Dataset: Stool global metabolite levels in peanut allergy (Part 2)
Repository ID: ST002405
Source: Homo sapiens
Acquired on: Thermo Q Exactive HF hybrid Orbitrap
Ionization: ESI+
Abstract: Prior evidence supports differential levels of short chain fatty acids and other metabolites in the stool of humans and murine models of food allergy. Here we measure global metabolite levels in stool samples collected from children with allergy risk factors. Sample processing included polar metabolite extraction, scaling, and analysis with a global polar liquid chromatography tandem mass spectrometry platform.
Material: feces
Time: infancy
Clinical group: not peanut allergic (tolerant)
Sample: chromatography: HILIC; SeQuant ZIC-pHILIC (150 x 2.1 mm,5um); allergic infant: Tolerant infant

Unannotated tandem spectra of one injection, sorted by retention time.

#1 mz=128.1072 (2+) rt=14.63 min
55.0551	4
57.0343	5
60.0452	4
69.0708	19
72.0452	5
72.0816	8
82.0658	11
86.0604	14
86.0972	27
128.1072	100

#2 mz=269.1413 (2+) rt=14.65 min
58.0662	5
84.0451	5
117.1032	4
172.6131	6
186.6105	4
194.1156	25
227.1203	17
242.1263	5
251.1313	22
260.1369	100

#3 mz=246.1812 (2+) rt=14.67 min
58.0659	6
72.0815	6
84.0814	11
100.0396	3
112.1124	5
146.1651	6
172.0958	3
189.1233	2
229.1546	15
246.1812	100

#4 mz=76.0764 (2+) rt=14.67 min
58.0660	100
76.0766	10

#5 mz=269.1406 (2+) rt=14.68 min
58.0662	8
84.0453	6
117.1025	6
169.1338	7
172.6131	7
194.1160	27
227.1201	15
242.1265	7
251.1316	22
260.1367	100

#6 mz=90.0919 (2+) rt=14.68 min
58.9386	6
71.4292	6
72.0816	100
74.4455	6
77.7032	6
77.7183	6
77.7743	6
77.7792	6
90.0920	32
107.8824	7

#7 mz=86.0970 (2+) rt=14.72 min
69.0706	10
69.0746	1
71.9537	1
72.0155	1
72.0195	2
75.0742	2
75.0791	1
78.3460	1
78.3743	1
86.0971	100

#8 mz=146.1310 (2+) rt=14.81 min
60.0453	6
69.0706	9
70.0740	14
72.0452	12
73.0485	9
86.0971	48
87.1004	97
128.1071	5
129.1108	100

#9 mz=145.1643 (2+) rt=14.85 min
60.0452	6
69.0707	14
72.0452	13
86.0971	100
128.1072	73

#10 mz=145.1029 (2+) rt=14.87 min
60.0453	5
69.0707	11
72.0451	13
86.0971	100
128.1072	72

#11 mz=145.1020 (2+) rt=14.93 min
60.0452	6
69.0707	13
72.0452	13
86.0971	100
128.1072	73

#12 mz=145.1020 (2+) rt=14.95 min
60.0453	7
69.0707	13
72.0452	14
86.0971	100
128.1072	72

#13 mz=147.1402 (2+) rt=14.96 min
69.0708	7
73.0487	4
74.0496	4
78.1523	4
86.0972	73
87.1003	43
88.1035	35
130.1130	90
147.1394	100
154.4104	5

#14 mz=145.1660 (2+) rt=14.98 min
60.0452	5
69.0707	10
72.0452	15
86.0971	100
128.1072	84

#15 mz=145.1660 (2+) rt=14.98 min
60.0452	6
69.0707	10
72.0452	17
86.0971	100
128.1072	80

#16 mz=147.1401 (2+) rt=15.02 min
69.0707	9
70.0741	9
73.0484	4
74.0495	9
86.0971	69
87.1004	50
88.0978	4
88.1035	33
130.1131	90
147.1395	100

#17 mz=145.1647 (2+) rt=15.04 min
60.0453	6
69.0707	12
72.0453	12
86.0971	100
128.1072	64

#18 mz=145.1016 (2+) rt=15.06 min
60.0453	5
69.0707	11
72.0452	14
86.0971	100
128.1072	74

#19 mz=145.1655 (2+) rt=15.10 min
60.0453	5
69.0706	16
72.0451	13
86.0971	100
128.1072	57

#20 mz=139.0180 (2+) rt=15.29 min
56.9656	100
58.9398	8
70.7008	8
74.8828	8
78.3931	9
85.6852	8
86.3676	9
89.4514	8
89.7217	8
132.8260	8

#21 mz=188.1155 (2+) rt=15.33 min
84.0451	82
102.0555	48
117.1023	28
133.5970	67
156.1076	40
165.1129	100
183.1488	39
188.1157	92
228.1702	32
246.1806	32

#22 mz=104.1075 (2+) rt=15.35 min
58.0660	3
60.0816	22
78.5253	1
104.1075	100

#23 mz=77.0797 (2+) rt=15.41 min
59.0694	100
77.0799	11

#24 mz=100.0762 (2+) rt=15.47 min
55.0551	2
56.0502	8
58.0661	1
72.0451	6
77.9465	1
82.0659	2
83.0861	4
85.7179	1
100.0762	100
107.8818	2

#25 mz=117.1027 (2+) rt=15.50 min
72.0453	6
100.0763	100

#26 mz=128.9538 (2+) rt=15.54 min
62.9826	26
77.3574	3
77.3657	3
77.4076	4
80.8872	5
84.5809	3
84.6467	3
84.6941	3
107.8847	4
128.9536	100

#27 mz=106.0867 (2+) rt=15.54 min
60.0455	13
70.0659	79
71.0499	100
73.7906	4
77.0473	5
86.3656	4
88.0763	46
106.0866	40
107.8860	5
121.7902	5

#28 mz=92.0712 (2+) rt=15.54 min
56.0503	67
71.2709	12
71.2749	13
74.0608	100
74.3383	20
77.6033	11
77.6080	11
81.0935	12
84.8244	12
92.0713	93

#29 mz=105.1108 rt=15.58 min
58.0658	1
59.0691	1
60.0817	8
61.0849	13
81.0935	1
84.8820	1
84.9144	1
84.9594	1
88.9601	1
105.1109	100

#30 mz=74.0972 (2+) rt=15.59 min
56.0503	1
68.5827	1
68.6769	1
71.5262	1
71.5503	1
74.0972	100
77.8431	1
77.9082	1
77.9433	1
85.1264	1

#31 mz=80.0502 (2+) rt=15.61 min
53.0395	1
80.0502	100

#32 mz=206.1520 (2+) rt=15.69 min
58.0661	9
60.0816	2
70.0659	6
74.8263	1
78.0885	1
84.0817	9
85.3428	1
184.1577	1
206.1521	100
241.1535	1

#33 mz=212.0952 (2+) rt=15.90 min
58.0660	5
59.0502	1
72.0815	4
88.0763	2
90.0921	3
123.0114	3
168.0690	1
195.1128	2
212.0952	100

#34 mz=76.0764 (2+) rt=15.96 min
58.0660	100
76.0765	10

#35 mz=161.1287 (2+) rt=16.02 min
56.0503	5
60.0453	4
67.0551	10
84.0814	76
85.0656	22
102.0919	42
126.0915	64
143.1181	100
144.1020	74
161.1284	16

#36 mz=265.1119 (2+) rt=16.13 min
81.0456	11
122.0716	100
144.0478	29
265.1114	5

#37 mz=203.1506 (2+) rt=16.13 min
70.0660	52
71.0611	17
88.0875	12
115.0872	9
116.0710	24
129.1387	6
133.0972	13
158.1294	9
172.1081	29
203.1505	100

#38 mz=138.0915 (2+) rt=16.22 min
70.6949	5
78.2083	4
78.2569	5
78.2747	5
81.7915	5
91.0550	6
93.0703	6
103.0547	5
121.0651	100
138.0919	7

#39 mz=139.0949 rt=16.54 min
56.9657	33
77.8719	6
77.8921	5
77.8973	5
77.9512	5
77.9645	5
94.0742	6
104.0586	9
107.8819	6
122.0685	100

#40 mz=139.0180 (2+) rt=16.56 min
56.9656	55
74.2877	6
77.5501	6
77.9415	5
84.7548	5
92.0581	10
104.0580	6
107.8787	5
122.0684	100
132.9116	6

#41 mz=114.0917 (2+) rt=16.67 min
68.0503	2
69.0706	5
71.8185	1
74.9046	2
78.1939	2
79.0552	7
85.4643	2
96.0812	5
97.0654	1
114.0917	100

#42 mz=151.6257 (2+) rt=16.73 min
58.0660	37
59.0738	27
60.0817	4
74.0608	3
84.0814	4
114.1277	4
128.6232	7
151.6257	100

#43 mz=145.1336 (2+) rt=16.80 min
54.1286	6
69.0705	9
71.9647	5
72.0451	7
74.9578	5
78.3773	6
86.0971	100
121.9664	8
128.1073	74
145.1337	86

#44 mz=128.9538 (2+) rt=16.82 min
62.9827	20
77.5086	2
77.6228	2
77.8043	2
84.0813	3
84.8399	2
86.3649	2
111.0919	3
128.9537	100
132.8710	2

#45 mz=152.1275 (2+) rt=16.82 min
58.0660	23
59.0499	4
59.0694	3
59.0738	21
60.0772	4
73.0655	5
114.1280	3
129.1248	6
135.1014	2
152.1274	100

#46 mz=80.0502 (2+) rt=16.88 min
53.0395	1
80.0502	100

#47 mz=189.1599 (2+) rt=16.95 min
60.0817	37
67.0550	7
84.0814	99
130.0864	67
189.1598	100

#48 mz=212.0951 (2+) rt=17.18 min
58.0660	5
59.0501	1
72.0816	4
88.0765	1
90.0922	2
123.0111	2
168.0685	1
212.0951	100

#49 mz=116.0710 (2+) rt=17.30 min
70.0659	100
116.0709	29

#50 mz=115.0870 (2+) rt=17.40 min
70.0659	100
97.0767	7
115.0869	26

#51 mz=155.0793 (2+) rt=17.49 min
77.3243	13
77.3479	12
77.3913	11
80.8259	12
84.5447	12
88.5169	12
114.0920	12
132.4711	12
138.0526	91
155.0798	100

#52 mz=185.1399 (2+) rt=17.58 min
72.0815	100
97.0764	5
114.0664	15
168.1132	70
185.1399	57

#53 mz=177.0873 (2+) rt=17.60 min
70.0659	100
115.0869	16
116.0709	76
133.0968	12
149.0235	10
160.0976	6
177.0875	10

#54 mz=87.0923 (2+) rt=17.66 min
68.8578	1
70.0660	5
71.7551	2
71.8904	1
74.8397	1
74.8440	1
74.8782	1
78.1318	1
85.0766	3
87.0923	100

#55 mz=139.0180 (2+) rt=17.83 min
56.9658	100
58.9392	10
65.8551	8
77.4543	10
77.9550	9
80.9339	13
80.9834	10
95.0613	16
107.8882	11
122.0681	74

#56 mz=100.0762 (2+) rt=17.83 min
55.0551	3
56.0503	8
57.0707	5
65.7881	1
71.3834	2
74.4547	2
77.7634	2
82.0658	9
83.0861	5
100.0762	100

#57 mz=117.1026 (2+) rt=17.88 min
56.0505	7
57.0707	11
70.0658	11
71.0692	26
100.0762	100

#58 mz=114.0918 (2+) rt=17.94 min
68.0504	6
69.0707	7
77.8085	2
77.8201	2
79.0548	7
89.0392	1
96.0812	5
107.8807	2
108.2438	2
114.0916	100

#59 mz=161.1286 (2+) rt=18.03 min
70.0659	100
72.0815	25
84.0814	21
130.0865	86
144.1018	22
161.1284	17

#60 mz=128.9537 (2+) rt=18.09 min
58.9327	2
62.9826	19
71.7390	2
74.7541	3
78.0427	2
78.0566	4
86.3581	3
89.3237	3
121.7768	2
128.9536	100
